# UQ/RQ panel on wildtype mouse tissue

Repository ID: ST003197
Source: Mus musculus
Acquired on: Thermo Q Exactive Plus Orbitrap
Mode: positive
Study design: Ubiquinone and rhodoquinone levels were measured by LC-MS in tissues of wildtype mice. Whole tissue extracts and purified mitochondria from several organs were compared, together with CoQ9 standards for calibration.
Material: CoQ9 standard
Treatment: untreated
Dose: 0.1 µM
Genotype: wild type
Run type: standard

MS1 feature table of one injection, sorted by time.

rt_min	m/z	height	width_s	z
8.73	610.2	9.1e3	2	-
8.73	700.5	8.7e3	2	-
8.73	820.6	8.3e3	3	-
8.73	943.7	1.6e4	1	-
8.73	857.7	1.8e4	2	-
8.73	888.7	1.3e4	9	-
8.73	698.8	1.3e4	2	-
8.73	662.7	1.2e4	2	-
8.73	697.6	1.1e4	1	-
8.73	639.6	1.0e4	4	-
8.73	779.6	9.7e3	12	-
8.73	611.6	8.9e3	1	-
8.73	659.5	8.3e3	1	-
8.74	668.6	3.0e4	2	-
8.74	815.6	8.9e3	1	-
8.74	700.6	8.2e3	1	-
8.74	610.6	2.0e4	1	-
8.74	642.5	1.5e4	2	-
8.74	618.6	8.7e3	1	-
8.75	843.7	1.3e4	5	-
8.75	684.4	8.9e3	3	-
8.75	646.8	1.5e4	2	-
8.75	697.6	1.2e4	1	1
8.75	807.6	1.1e4	4	-
8.75	657.5	1.3e4	1	-
8.76	641.4	1.6e4	5	-
8.76	829.6	1.2e4	1	-
8.76	698.7	1.1e4	2	-
8.76	610.6	2.0e4	2	-
8.76	771.6	9.6e3	2	-
8.76	682.8	8.7e3	1	-
8.76	643.5	8.6e3	6	-
8.76	817.6	8.4e3	2	-
8.76	638.6	1.9e4	2	-
8.76	661.5	1.0e4	3	-
8.77	605.4	2.1e4	21	-
8.77	697.6	1.0e4	1	-
8.77	641.6	8.8e3	1	-
8.77	656.5	8.5e3	2	-
8.77	611.4	1.2e4	2	-
8.77	657.5	1.1e4	1	-
8.77	877.7	1.0e4	2	-
8.77	613.6	2.7e4	2	-
8.77	638.6	2.1e4	1	-
8.77	646.8	1.6e4	1	-
8.77	773.6	1.6e4	3	-
8.77	767.5	1.5e4	26	-
8.77	661.5	1.4e4	1	-
8.77	659.5	1.2e4	3	-
8.77	843.7	1.2e4	2	-
8.77	698.8	1.2e4	2	-
8.77	757.6	1.1e4	6	-
8.77	829.6	1.1e4	2	-
8.77	750.8	8.2e3	3	-
8.78	700.5	8.2e3	2	-
8.78	696.6	2.3e4	1	-
8.78	853.7	9.3e3	2	-
8.78	611.6	9.4e3	1	-
8.79	639.6	9.0e3	2	-
8.79	696.7	2.4e4	2	-
8.79	662.7	1.0e4	2	-
8.79	771.6	1.3e4	3	-
8.79	682.8	1.3e4	1	-
8.79	610.6	2.1e4	2	1
8.79	943.7	1.9e4	6	-
8.79	731.5	1.1e4	6	-
8.80	638.6	2.1e4	1	-
8.80	646.8	1.8e4	4	-
8.80	877.6	1.1e4	5	-
8.80	668.6	3.2e4	2	-
8.80	604.6	2.2e4	1	-
8.80	657.5	1.7e4	3	-
8.80	642.5	1.6e4	9	-
8.80	697.6	1.4e4	2	-
8.80	714.7	1.3e4	2	1
8.81	613.6	2.7e4	1	-
8.81	857.7	2.2e4	5	-
8.81	843.7	1.3e4	2	-
8.81	659.5	1.2e4	1	-
8.81	610.6	2.5e4	2	-
8.81	787.6	2.2e4	13	-
8.81	638.6	1.9e4	1	1
8.81	776.6	1.3e4	5	-
8.81	698.8	1.2e4	1	-
8.81	662.7	1.1e4	2	-
8.81	682.8	1.0e4	1	-
8.81	684.4	9.3e3	3	-
8.81	616.6	3.0e4	58	1
8.81	629.5	1.9e4	7	-
8.81	816.7	1.2e4	4	-
8.81	888.7	1.2e4	3	-
8.81	829.6	1.1e4	1	-
8.81	845.6	1.0e4	3	-
8.81	757.5	9.9e3	1	-
8.81	618.6	9.9e3	5	-
8.81	627.5	8.6e3	3	-
8.82	656.5	9.7e3	5	-
8.82	960.7	8.3e3	2	-
8.82	668.6	3.1e4	1	-
8.82	714.6	1.2e4	1	-
8.82	757.5	1.0e4	3	-
8.82	610.7	1.4e4	1	-
8.82	698.8	1.1e4	1	-
8.82	682.8	9.6e3	1	-
8.83	688.5	2.0e4	20	1
8.83	773.6	1.9e4	5	-
8.83	617.5	1.5e4	2	1
8.83	823.6	1.4e4	9	-
8.83	888.7	1.2e4	2	-
8.83	826.6	1.1e4	5	-
8.83	822.6	9.2e3	5	-
8.83	643.5	8.7e3	4	-
8.83	820.6	8.4e3	4	-
8.83	635.5	2.0e4	179	-
8.83	662.7	1.2e4	2	-
8.83	601.5	9.9e3	3	1
8.83	697.6	1.1e4	1	-
8.83	971.7	8.5e3	4	-
8.83	714.7	1.2e4	2	-
8.83	611.6	9.5e3	4	-
8.83	900.8	8.7e3	1	-
8.84	684.4	8.5e3	3	-
8.84	829.6	1.2e4	5	-
8.84	641.6	8.3e3	1	-
8.85	932.7	2.8e4	32	-
8.85	613.6	2.6e4	1	-
8.85	943.7	2.5e4	3	-
8.85	857.6	2.3e4	1	-
8.85	657.5	1.9e4	2	-
8.85	641.4	1.7e4	3	-
8.85	771.6	1.7e4	4	-
8.85	659.5	1.4e4	1	-
8.85	791.6	1.2e4	3	-
8.85	667.4	1.0e4	1	-
8.85	844.7	9.8e3	3	-
8.85	824.6	9.4e3	6	-
8.85	729.4	8.8e3	14	-
8.85	853.7	8.7e3	2	-
8.85	831.6	8.7e3	5	-
8.85	834.5	8.2e3	7	-
8.85	852.7	8.1e3	5	-
8.85	638.6	1.8e4	1	-
8.85	854.6	1.1e4	7	-
8.85	843.7	9.7e3	1	-
8.85	848.6	8.3e3	4	-
8.85	668.6	3.0e4	3	-
8.85	696.7	2.5e4	2	-
8.85	628.5	2.1e4	3	-
8.86	618.6	1.0e4	3	1
8.86	841.7	2.4e4	22	-
8.86	857.7	2.1e4	1	-
8.86	646.8	1.5e4	1	-
8.86	888.7	1.5e4	5	-
8.86	966.7	1.0e4	2	-
8.86	633.6	1.0e4	11	-
8.86	754.5	8.4e3	3	-
8.86	610.6	2.5e4	3	-
8.86	757.6	1.2e4	3	-
8.86	900.8	9.8e3	1	-
8.86	662.7	9.7e3	1	1
8.87	877.7	1.1e4	5	-
8.87	661.5	1.0e4	2	-
8.87	787.6	2.2e4	18	-
8.87	857.6	1.9e4	1	-
8.87	864.7	1.5e4	17	-
8.87	613.6	2.7e4	1	-
8.87	629.5	1.7e4	6	-
8.87	843.7	1.4e4	6	-
8.87	697.6	1.2e4	1	-
8.87	601.5	1.1e4	3	-
8.87	698.8	1.1e4	3	-
8.87	656.5	1.0e4	1	-
8.87	874.8	9.0e3	4	-
8.87	850.7	8.5e3	10	-
8.88	696.6	2.5e4	1	-
8.88	659.5	1.3e4	3	-
8.88	610.2	1.0e4	16	-
8.88	628.5	2.3e4	3	-
8.89	668.6	2.9e4	1	-
8.89	638.6	2.2e4	2	-
8.89	853.7	9.8e3	2	-
8.89	700.5	9.3e3	1	-
8.89	962.7	9.1e3	14	-
8.89	852.7	8.9e3	3	-
8.89	798.6	8.3e3	8	-
8.89	771.6	1.4e4	1	-
8.89	682.8	1.1e4	4	-
8.89	943.7	1.9e4	1	-
8.90	646.8	1.3e4	1	-
8.90	697.6	1.0e4	2	-
8.90	700.5	8.9e3	3	-
8.90	857.7	2.2e4	3	-
8.90	638.6	1.5e4	1	-
8.90	618.6	9.6e3	4	-
8.90	611.6	9.1e3	1	-
8.90	668.6	2.8e4	1	-
8.90	833.6	1.2e4	3	1
8.90	817.6	1.1e4	5	1
8.90	771.6	8.4e3	1	-
8.91	689.5	1.0e4	4	-
